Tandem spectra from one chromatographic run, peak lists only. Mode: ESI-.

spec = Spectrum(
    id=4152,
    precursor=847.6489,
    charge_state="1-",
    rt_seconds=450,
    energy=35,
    m_z=np.array([89.0735,130.0864,168.1129,186.1237,199.1803,219.2061,376.0123,392.3881,425.2728,461.3727,461.4083,544.4822,562.4919,592.5033,631.4772,666.5219,707.7705,801.6439,801.7310]),
    ab=np.array([2.2,5.0,6.6,3.0,2.2,2.0,2.1,4.9,4.5,2.0,4.1,32.2,30.9,18.6,2.3,2.3,2.1,100.0,3.4])
)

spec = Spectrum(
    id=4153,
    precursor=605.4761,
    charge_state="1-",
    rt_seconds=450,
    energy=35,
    m_z=np.array([91.0342,100.9329,104.8543,112.9848,115.9199,158.9746,163.8457,220.8555,322.0385,331.3520,340.6945,345.2744,443.8825,554.0034,559.4714,574.0394,605.4752]),
    ab=np.array([13.5,100.0,15.0,19.4,46.9,81.6,16.7,18.1,15.3,15.4,16.2,13.8,16.5,16.8,35.1,14.8,52.1])
)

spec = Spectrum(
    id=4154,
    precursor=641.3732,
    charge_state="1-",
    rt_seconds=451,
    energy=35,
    m_z=np.array([99.9576,125.9119,143.9846,162.8604,354.0427,374.1610,411.9137,463.2711,464.2747,465.2709,507.3185,519.4096,597.3685]),
    ab=np.array([21.4,19.6,22.9,30.5,20.8,25.8,22.9,30.7,28.2,64.7,69.0,21.7,100.0])
)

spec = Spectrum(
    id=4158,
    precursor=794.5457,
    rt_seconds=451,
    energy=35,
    m_z=np.array([110.8451,164.9261,230.0466,255.2316,273.7516,475.3553,559.5242,744.5496]),
    ab=np.array([33.9,45.4,51.9,73.7,60.2,73.9,56.0,100.0])
)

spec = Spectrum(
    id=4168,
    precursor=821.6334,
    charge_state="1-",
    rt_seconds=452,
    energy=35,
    m_z=np.array([130.0861,167.1943,168.1132,186.1236,193.0549,199.1802,216.9147,222.9588,235.1056,243.1701,281.2465,312.2642,366.3706,435.3955,518.4661,536.4764,566.4867,616.0306,701.6291,775.6275,775.7112]),
    ab=np.array([5.4,2.9,7.9,5.7,2.3,3.3,2.5,2.8,3.1,3.3,2.8,3.6,7.6,3.1,38.7,35.6,17.8,3.4,3.7,100.0,3.4])
)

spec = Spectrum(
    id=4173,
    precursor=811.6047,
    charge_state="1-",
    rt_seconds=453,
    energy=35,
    m_z=np.array([104.8947,107.0933,120.9813,130.0863,140.1465,168.1129,182.0924,191.1435,262.2505,289.0584,310.9309,313.0462,479.2635,518.4664,536.4764,566.4863,570.6957,728.7872,773.2845,775.6279,811.6047]),
    ab=np.array([4.9,4.3,4.8,11.9,5.6,11.0,6.2,6.3,6.9,6.4,7.5,6.1,7.3,34.9,32.2,24.4,8.0,8.5,8.4,100.0,78.9])
)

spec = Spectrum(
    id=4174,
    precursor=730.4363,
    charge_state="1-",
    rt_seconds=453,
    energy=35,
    m_z=np.array([115.9208,158.9752,200.2323,220.2239,223.2152,326.0913,399.3191,416.1751,432.3328,462.2880,463.2900,552.3391,553.3401,594.3856,595.3875,685.4379,685.8757]),
    ab=np.array([5.0,7.6,4.8,5.2,4.2,4.4,4.6,5.0,5.4,32.7,50.9,16.6,67.7,10.5,62.4,100.0,5.0])
)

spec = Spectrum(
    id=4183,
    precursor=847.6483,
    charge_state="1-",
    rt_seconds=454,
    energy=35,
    m_z=np.array([96.8761,96.9141,130.0867,132.8895,142.1257,147.8107,171.8519,182.8670,202.9306,211.2048,240.0393,377.7659,461.9347,486.5023,544.4830,562.4922,577.9223,592.5018,631.5290,801.6449]),
    ab=np.array([3.0,3.2,5.1,4.6,5.1,5.4,5.0,5.7,6.1,5.2,6.3,5.9,5.9,6.4,31.8,24.7,6.8,23.1,7.3,100.0])
)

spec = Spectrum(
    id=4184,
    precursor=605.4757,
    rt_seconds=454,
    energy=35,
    m_z=np.array([100.9329,115.9200,130.0204,158.9745,284.2048,605.4690]),
    ab=np.array([100.0,43.7,13.7,87.9,14.3,23.2])
)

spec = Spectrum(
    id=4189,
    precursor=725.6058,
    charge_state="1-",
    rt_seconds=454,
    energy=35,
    m_z=np.array([104.8967,109.0672,187.1487,193.0978,279.2332,312.7331,383.7625,399.2816,403.8280,446.3774,602.5767,663.1241,686.0583,725.6109]),
    ab=np.array([10.1,8.6,8.5,8.9,74.1,8.5,9.6,9.4,10.7,19.0,9.7,10.0,8.5,100.0])
)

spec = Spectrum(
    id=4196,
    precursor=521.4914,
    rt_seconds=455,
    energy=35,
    m_z=np.array([102.0165,112.9848,159.9237,180.9722,248.8988,248.9586,253.2157,255.2313,281.2472,316.9463,441.2855,521.4919]),
    ab=np.array([2.5,23.6,3.0,6.6,4.4,11.9,30.4,45.4,9.4,3.9,3.1,100.0])
)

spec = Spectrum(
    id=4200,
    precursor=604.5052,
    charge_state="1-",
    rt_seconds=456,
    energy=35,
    m_z=np.array([127.1284,151.8360,173.8171,453.5235,463.1581,517.9501,520.4102,604.5045]),
    ab=np.array([31.2,33.6,34.3,33.1,33.2,32.7,37.4,100.0])
)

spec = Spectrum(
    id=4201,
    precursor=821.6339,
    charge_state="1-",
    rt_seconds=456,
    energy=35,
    m_z=np.array([130.0870,139.0789,168.1134,169.0243,185.8761,366.3730,373.2921,518.4657,536.4777,566.4860,775.6286]),
    ab=np.array([5.9,4.9,8.9,5.7,6.0,6.8,8.1,25.6,27.1,20.2,100.0])
)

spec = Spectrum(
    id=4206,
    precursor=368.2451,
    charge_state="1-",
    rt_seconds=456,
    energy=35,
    m_z=np.array([104.1221,149.0417,156.9975,183.0492,199.0438,224.0760,268.0668,296.0966,308.7617,314.0582,324.0914]),
    ab=np.array([11.9,14.6,16.3,16.7,14.5,51.8,29.5,30.0,13.2,13.0,100.0])
)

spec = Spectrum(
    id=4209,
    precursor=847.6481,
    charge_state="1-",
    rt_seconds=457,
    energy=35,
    m_z=np.array([109.9239,139.0242,140.0556,168.1126,186.2141,215.9881,217.2150,246.8487,289.9386,466.4880,544.4822,562.4928,592.5021,618.2488,753.7465,801.6450,817.7540]),
    ab=np.array([6.5,6.6,6.9,8.0,8.0,7.5,7.9,8.4,8.6,10.7,31.9,36.9,23.9,10.5,9.8,100.0,8.7])
)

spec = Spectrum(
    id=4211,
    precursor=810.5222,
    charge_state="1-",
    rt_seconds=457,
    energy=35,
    m_z=np.array([109.9692,119.8496,182.9735,281.2468,331.7115,332.0622,742.5357,810.5173]),
    ab=np.array([4.0,4.6,5.9,100.0,6.9,7.1,74.7,8.9])
)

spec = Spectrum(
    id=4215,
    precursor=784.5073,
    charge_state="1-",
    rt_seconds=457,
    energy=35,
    m_z=np.array([96.0627,114.0023,174.1709,255.2315,281.2469,340.1139,352.9182,514.3578,716.5207]),
    ab=np.array([3.2,4.1,4.8,55.4,72.4,5.5,5.7,7.3,100.0])
)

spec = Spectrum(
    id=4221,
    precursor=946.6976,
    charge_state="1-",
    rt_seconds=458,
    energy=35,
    m_z=np.array([96.9593,96.9654,108.0482,162.1824,171.0381,252.8952,281.2466,349.8127,542.3281,590.8700,590.9238,662.4641,663.4505,690.4586,946.6964]),
    ab=np.array([2.5,1.1,1.1,1.5,1.5,1.8,4.3,1.8,1.8,2.0,2.1,3.8,2.9,11.0,100.0])
)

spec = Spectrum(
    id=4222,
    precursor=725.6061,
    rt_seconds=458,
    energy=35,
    m_z=np.array([87.9163,114.8434,204.1498,247.7444,262.9646,279.2339,298.7103,332.0182,341.1257,362.9258,446.3777,448.0037,465.4041,502.5497,725.6105]),
    ab=np.array([10.1,9.6,10.2,10.7,10.7,42.5,10.4,10.3,10.1,10.6,14.5,10.0,10.1,9.4,100.0])
)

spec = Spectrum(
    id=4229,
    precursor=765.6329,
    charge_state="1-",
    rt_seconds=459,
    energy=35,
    m_z=np.array([88.1177,99.0208,108.9240,192.9676,281.2471,311.7489,341.7357,379.3659,395.3243,423.3573,523.9662,613.6447,627.5181,628.5192,629.5196,630.4460,703.5381,705.6131,708.9432,719.3688,719.5702]),
    ab=np.array([4.1,4.5,5.3,8.8,15.7,8.4,8.8,12.3,12.2,84.0,10.7,9.8,27.7,30.8,100.0,9.1,12.1,62.5,9.4,13.9,96.9])
)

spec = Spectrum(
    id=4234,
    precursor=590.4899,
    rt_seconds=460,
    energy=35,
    m_z=np.array([91.9150,108.9163,122.1083,204.1804,204.1945,263.9061,336.0634,532.2248,554.5134]),
    ab=np.array([86.1,92.9,90.8,77.1,89.2,85.8,91.4,85.3,100.0])
)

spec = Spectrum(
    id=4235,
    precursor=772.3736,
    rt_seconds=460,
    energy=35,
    m_z=np.array([88.0500,100.9327,106.9128,115.9201,122.0798,141.0761,158.9743,161.2044,375.2383,401.2112,462.2841,462.3179,489.3227,594.3807,726.4777,742.9896]),
    ab=np.array([2.4,12.8,2.3,8.7,3.2,3.1,13.6,3.8,11.6,3.8,80.3,5.8,10.1,100.0,68.0,4.4])
)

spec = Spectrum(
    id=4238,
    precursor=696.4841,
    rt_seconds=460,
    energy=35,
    m_z=np.array([100.9328,115.9199,158.9744,251.8542]),
    ab=np.array([84.7,53.0,100.0,22.6])
)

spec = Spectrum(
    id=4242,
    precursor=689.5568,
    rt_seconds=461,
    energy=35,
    m_z=np.array([140.0108,142.0545,235.0537,292.8682,295.2621,342.2833,349.3194,393.3101,393.8124,463.2870,474.2727,481.2956,552.3342,553.3359,641.6938,643.3848,689.5586]),
    ab=np.array([23.5,12.5,10.8,12.0,13.2,12.1,17.2,64.5,13.9,47.8,11.4,15.8,19.5,100.0,12.3,52.2,82.9])
)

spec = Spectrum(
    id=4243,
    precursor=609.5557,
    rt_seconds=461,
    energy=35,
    m_z=np.array([88.1048,122.1297,133.0446,133.9613,138.0086,175.1089,201.1901,231.2707,236.0889,332.2931,562.5789]),
    ab=np.array([59.1,100.0,57.7,57.2,63.0,62.5,63.4,63.1,55.9,57.0,63.9])
)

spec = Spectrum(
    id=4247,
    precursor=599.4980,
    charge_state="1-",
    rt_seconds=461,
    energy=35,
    m_z=np.array([87.9072,140.1471,153.0226,240.2444,369.8996,463.2715,533.2169,539.4641,553.3235]),
    ab=np.array([16.4,14.7,25.4,15.2,16.6,100.0,15.9,49.5,44.2])
)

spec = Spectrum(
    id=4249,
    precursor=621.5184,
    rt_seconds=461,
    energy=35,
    m_z=np.array([84.0084,136.0126,169.2062,302.1748,318.7136,351.1788,393.2529,536.5016,575.5435,600.4857]),
    ab=np.array([100.0,26.0,29.4,27.9,27.4,77.8,31.7,57.0,29.0,27.3])
)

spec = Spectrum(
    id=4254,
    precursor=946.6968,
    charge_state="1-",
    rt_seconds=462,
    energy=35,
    m_z=np.array([95.1129,105.1409,119.1001,128.9805,192.9863,215.1064,244.7578,789.3511,910.7748,946.6965]),
    ab=np.array([3.2,3.7,4.1,4.7,5.7,6.2,6.1,7.4,7.0,100.0])
)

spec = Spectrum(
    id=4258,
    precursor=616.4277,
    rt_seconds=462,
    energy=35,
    m_z=np.array([78.9182,99.0444,119.1297,190.0094,213.9639,251.2020,284.0957,375.2372,415.9303,462.2836,465.9868,480.2948,552.3331,554.3124,570.3446]),
    ab=np.array([10.9,2.6,2.5,2.6,2.6,2.6,3.0,12.5,2.7,12.5,2.5,100.0,5.5,4.9,67.2])
)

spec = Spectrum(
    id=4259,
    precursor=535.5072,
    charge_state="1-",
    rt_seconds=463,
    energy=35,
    m_z=np.array([89.0240,154.9995,225.9984,237.2208,280.2632,358.0955,490.1910]),
    ab=np.array([35.6,18.6,44.6,60.3,88.1,100.0,62.5])
)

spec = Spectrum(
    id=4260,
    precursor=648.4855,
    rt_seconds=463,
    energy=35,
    m_z=np.array([110.9750,122.1433,175.9346,180.9924,442.1308,480.2950,570.4612,612.3947]),
    ab=np.array([100.0,9.6,8.8,8.3,10.5,27.2,12.1,14.0])
)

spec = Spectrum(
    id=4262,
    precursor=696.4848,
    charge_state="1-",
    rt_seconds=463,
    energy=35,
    m_z=np.array([99.9249,100.9329,112.9850,115.9199,116.9278,158.9745]),
    ab=np.array([2.7,80.3,2.7,62.5,2.2,100.0])
)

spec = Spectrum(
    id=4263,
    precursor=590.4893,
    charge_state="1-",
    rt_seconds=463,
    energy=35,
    m_z=np.array([98.9889,200.1118,554.5147,590.4885]),
    ab=np.array([51.5,52.9,71.0,100.0])
)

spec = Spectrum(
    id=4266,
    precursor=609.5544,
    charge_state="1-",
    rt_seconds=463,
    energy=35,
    m_z=np.array([138.0615,156.0179,261.7223,316.1632,358.2622,383.3340,406.8054,563.5500]),
    ab=np.array([68.5,72.1,69.9,72.5,83.7,74.0,80.1,100.0])
)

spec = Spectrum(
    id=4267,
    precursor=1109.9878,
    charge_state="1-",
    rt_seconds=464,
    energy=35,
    m_z=np.array([115.9190,192.8576,210.1162,463.8553,606.4130,1092.9360]),
    ab=np.array([50.2,77.0,75.2,100.0,96.7,93.6])
)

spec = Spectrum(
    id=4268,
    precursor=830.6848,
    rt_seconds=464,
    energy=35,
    m_z=np.array([105.0401,129.8781,212.8953,221.1538,236.1037,281.2467,293.1741,391.9621,480.4538,497.3403,569.7318,770.5697,773.8522]),
    ab=np.array([21.4,30.6,39.6,70.0,69.5,75.5,63.3,37.9,36.0,38.0,41.1,100.0,38.3])
)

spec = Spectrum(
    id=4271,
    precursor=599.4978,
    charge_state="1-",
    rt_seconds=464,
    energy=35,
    m_z=np.array([337.1451,463.2715,539.4633,553.3216]),
    ab=np.array([20.3,100.0,44.9,26.7])
)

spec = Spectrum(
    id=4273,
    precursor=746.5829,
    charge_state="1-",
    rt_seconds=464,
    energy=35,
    m_z=np.array([92.0462,96.9687,102.0286,104.9090,184.0421,317.3507,378.2389,549.5444,700.4733,746.5817]),
    ab=np.array([0.9,2.4,1.1,1.1,1.5,2.0,17.0,2.0,2.6,100.0])
)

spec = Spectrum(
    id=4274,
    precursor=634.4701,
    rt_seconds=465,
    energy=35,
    m_z=np.array([83.9819,96.9595,110.1175,321.2246,535.7272,598.5394]),
    ab=np.array([20.9,84.5,18.4,20.3,21.0,100.0])
)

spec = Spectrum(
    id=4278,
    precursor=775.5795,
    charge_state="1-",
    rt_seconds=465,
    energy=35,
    m_z=np.array([104.8856,113.9116,125.9448,131.8471,165.8167,168.0421,184.8311,283.8376,340.7581,390.4055,536.2364,555.9941,631.3640,669.8668,717.5882,751.0875,760.8596]),
    ab=np.array([3.0,2.8,3.3,3.1,4.3,12.0,4.6,4.8,4.1,4.9,4.6,4.3,4.7,5.1,100.0,4.4,5.1])
)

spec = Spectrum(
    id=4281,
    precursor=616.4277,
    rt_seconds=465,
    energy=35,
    m_z=np.array([78.9182,164.9592,204.1223,316.7008,367.0735,375.2365,462.2837,480.2611,480.2947,552.3329,554.3120,570.3442]),
    ab=np.array([16.3,2.7,2.8,2.8,3.1,14.8,12.9,2.7,100.0,3.2,7.2,65.1])
)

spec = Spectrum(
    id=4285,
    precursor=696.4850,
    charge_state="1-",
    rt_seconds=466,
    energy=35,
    m_z=np.array([100.9329,112.9849,115.9200,116.9278,158.9745]),
    ab=np.array([88.2,3.2,62.1,2.2,100.0])
)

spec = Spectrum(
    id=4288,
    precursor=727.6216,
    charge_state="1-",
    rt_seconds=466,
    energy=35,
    m_z=np.array([112.9856,118.8333,150.0686,179.1079,227.0252,266.0651,270.1482,281.2495,335.0878,350.7658,432.3628,446.3780,447.3855,669.3489,727.6251]),
    ab=np.array([22.2,7.7,23.6,11.7,6.6,6.5,7.1,9.2,6.6,6.8,27.1,50.8,100.0,7.1,37.7])
)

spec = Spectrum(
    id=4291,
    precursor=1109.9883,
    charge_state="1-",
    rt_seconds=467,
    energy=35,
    m_z=np.array([158.9751,264.0146,300.0599,323.7431,709.9545]),
    ab=np.array([62.6,81.3,88.3,86.8,100.0])
)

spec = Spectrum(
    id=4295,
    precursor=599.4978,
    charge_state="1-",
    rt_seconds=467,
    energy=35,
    m_z=np.array([101.9500,113.9610,358.1997,463.2714,478.2167,551.1498,553.3213]),
    ab=np.array([25.8,20.9,21.2,100.0,23.6,21.2,69.0])
)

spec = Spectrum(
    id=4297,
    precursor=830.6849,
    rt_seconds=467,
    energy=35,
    m_z=np.array([91.9956,104.8951,118.0127,180.1325,267.2310,295.2616,414.3083,427.7038,662.9055,770.5676]),
    ab=np.array([7.6,13.0,11.8,14.7,47.9,36.6,16.8,16.4,18.9,100.0])
)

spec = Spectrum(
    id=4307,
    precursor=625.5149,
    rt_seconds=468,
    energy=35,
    m_z=np.array([95.8555,158.9742,183.2316,221.1536,236.1035,315.0611,315.2974,344.1892,421.3603,447.1575,525.3986,579.2556,579.5154]),
    ab=np.array([17.4,15.8,16.3,22.4,22.7,36.7,24.7,18.7,16.0,26.2,18.5,22.7,100.0])
)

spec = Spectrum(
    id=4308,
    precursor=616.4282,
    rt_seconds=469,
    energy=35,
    m_z=np.array([78.9182,162.9581,200.0921,227.0892,245.7732,292.0696,355.9210,375.2373,462.2842,480.2949,552.3346,554.3133,570.3445]),
    ab=np.array([5.6,2.8,3.1,2.9,2.8,3.2,2.9,22.2,15.3,100.0,4.7,6.0,65.5])
)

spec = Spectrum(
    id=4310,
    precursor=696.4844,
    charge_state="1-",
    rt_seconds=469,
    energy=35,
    m_z=np.array([84.0823,100.9329,112.9847,115.9199,158.9744,223.1393,296.1248,346.3506,427.7304,431.9720,679.9653]),
    ab=np.array([4.4,91.7,9.5,66.2,100.0,6.0,5.7,5.0,5.2,5.0,5.4])
)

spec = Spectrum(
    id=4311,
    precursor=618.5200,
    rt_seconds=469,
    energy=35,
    m_z=np.array([80.9162,122.1559,238.2654,480.2956,481.2961,482.2962,572.3473,582.5435]),
    ab=np.array([47.7,24.5,24.2,44.8,33.6,100.0,89.7,27.2])
)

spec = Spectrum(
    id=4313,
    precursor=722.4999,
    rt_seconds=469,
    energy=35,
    m_z=np.array([100.9336,115.9208,146.8303,158.9295,158.9756,374.8159,403.2538,460.9071]),
    ab=np.array([75.8,51.6,16.2,18.0,100.0,17.5,15.9,15.5])
)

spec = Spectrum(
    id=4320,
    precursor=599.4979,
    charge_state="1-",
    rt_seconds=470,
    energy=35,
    m_z=np.array([324.7902,331.8616,368.3238,454.2827,463.2721,553.3179]),
    ab=np.array([20.1,17.2,21.0,19.6,100.0,39.7])
)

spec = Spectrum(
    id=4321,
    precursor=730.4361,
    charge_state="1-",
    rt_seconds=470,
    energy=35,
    m_z=np.array([85.9055,156.8573,158.9758,253.2176,254.2209,297.2805,298.2834,299.3611,375.2372,376.2435,436.7006,448.2788,458.3505,462.2876,463.2897,481.2997,495.7300,552.3375,553.3406,594.3876,595.3881,685.4382]),
    ab=np.array([4.2,4.4,4.5,28.5,18.5,14.2,8.5,4.4,5.8,6.5,4.3,4.9,5.3,36.0,61.6,5.7,4.4,20.0,56.2,11.7,45.0,100.0])
)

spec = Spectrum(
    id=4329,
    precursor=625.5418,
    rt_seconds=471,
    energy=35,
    m_z=np.array([100.9336,140.1253,146.8508,152.0385,159.1875,267.2341,288.0749,315.0617,384.2508,447.1567,579.2601,579.5163]),
    ab=np.array([12.0,13.3,11.5,12.9,11.0,12.1,12.7,27.6,13.1,34.2,16.7,100.0])
)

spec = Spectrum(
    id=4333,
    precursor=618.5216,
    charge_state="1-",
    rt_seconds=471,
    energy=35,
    m_z=np.array([81.9250,156.9036,166.0533,196.7897,276.2887,340.6646,432.2676,577.2882,582.0376]),
    ab=np.array([71.2,97.4,75.5,76.1,83.7,95.3,76.5,83.7,100.0])
)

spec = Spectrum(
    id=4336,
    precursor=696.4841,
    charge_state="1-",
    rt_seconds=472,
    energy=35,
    m_z=np.array([100.9327,112.9848,115.9199,158.9742,170.0315,172.8698,213.7718,257.9689,259.1135,290.2583,361.3948]),
    ab=np.array([56.4,100.0,27.9,56.0,15.7,19.5,19.0,16.4,16.9,17.9,19.7])
)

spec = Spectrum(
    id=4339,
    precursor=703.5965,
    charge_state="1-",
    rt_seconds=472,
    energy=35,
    m_z=np.array([91.0419,92.0298,112.9855,131.0827,155.0849,281.2486,377.3550,421.3445,524.7441,703.6021]),
    ab=np.array([3.4,4.2,6.0,21.6,3.9,7.2,24.8,100.0,3.3,44.8])
)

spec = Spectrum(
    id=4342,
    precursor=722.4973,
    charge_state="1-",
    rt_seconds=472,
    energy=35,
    m_z=np.array([97.8656,100.9337,104.8976,115.9207,139.0067,149.0471,150.1321,158.9756]),
    ab=np.array([11.4,70.3,13.6,34.6,22.8,57.0,13.9,100.0])
)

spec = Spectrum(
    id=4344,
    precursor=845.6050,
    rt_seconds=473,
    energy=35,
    m_z=np.array([100.9328,103.0984,104.8514,115.9201,158.9743,200.0308,220.8338,262.8119,293.8746,785.5870]),
    ab=np.array([36.7,29.3,29.5,49.9,92.0,44.5,63.5,53.6,47.9,100.0])
)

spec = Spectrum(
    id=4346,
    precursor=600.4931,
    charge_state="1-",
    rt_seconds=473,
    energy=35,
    m_z=np.array([79.8796,290.3235,315.1785,379.9889,415.7457,464.2733,502.1817,554.3252,554.3697]),
    ab=np.array([37.0,36.1,42.8,43.2,42.4,87.6,34.7,55.1,100.0])
)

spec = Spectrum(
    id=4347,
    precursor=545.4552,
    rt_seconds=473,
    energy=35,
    m_z=np.array([112.1150,150.9489,159.8983,167.0487,316.3051,323.9430,481.2980,487.4141,499.3092,545.4555]),
    ab=np.array([6.3,5.6,5.7,6.8,6.4,6.4,26.2,18.6,20.6,100.0])
)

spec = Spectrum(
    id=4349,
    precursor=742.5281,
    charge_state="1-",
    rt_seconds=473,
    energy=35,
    m_z=np.array([92.9616,98.9768,100.8818,100.9328,111.9720,115.9199,119.9979,121.8492,158.9743,176.7878,240.2301,261.8749,289.0368,369.1597,406.1152,654.6006]),
    ab=np.array([5.6,6.6,7.5,60.8,7.7,26.0,14.2,10.0,100.0,9.8,11.8,11.9,12.6,11.5,14.4,13.6])
)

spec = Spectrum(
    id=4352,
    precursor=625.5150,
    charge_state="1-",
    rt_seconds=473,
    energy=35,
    m_z=np.array([104.9019,158.8146,219.1080,226.1201,353.0889,510.4611,551.4219,555.7972,579.5154,606.4710]),
    ab=np.array([14.0,15.8,12.8,13.7,13.5,18.9,14.0,14.6,100.0,13.9])
)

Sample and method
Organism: Homo sapiens
Acquired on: Obitrap ID-X Tribrid
Sample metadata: time: 219 days post-mortem; material: tibial bone; decomposition stage: Skeletonised; method: HILIC, negative ESI, metabolomics; clinical group: deceased body donor
Project: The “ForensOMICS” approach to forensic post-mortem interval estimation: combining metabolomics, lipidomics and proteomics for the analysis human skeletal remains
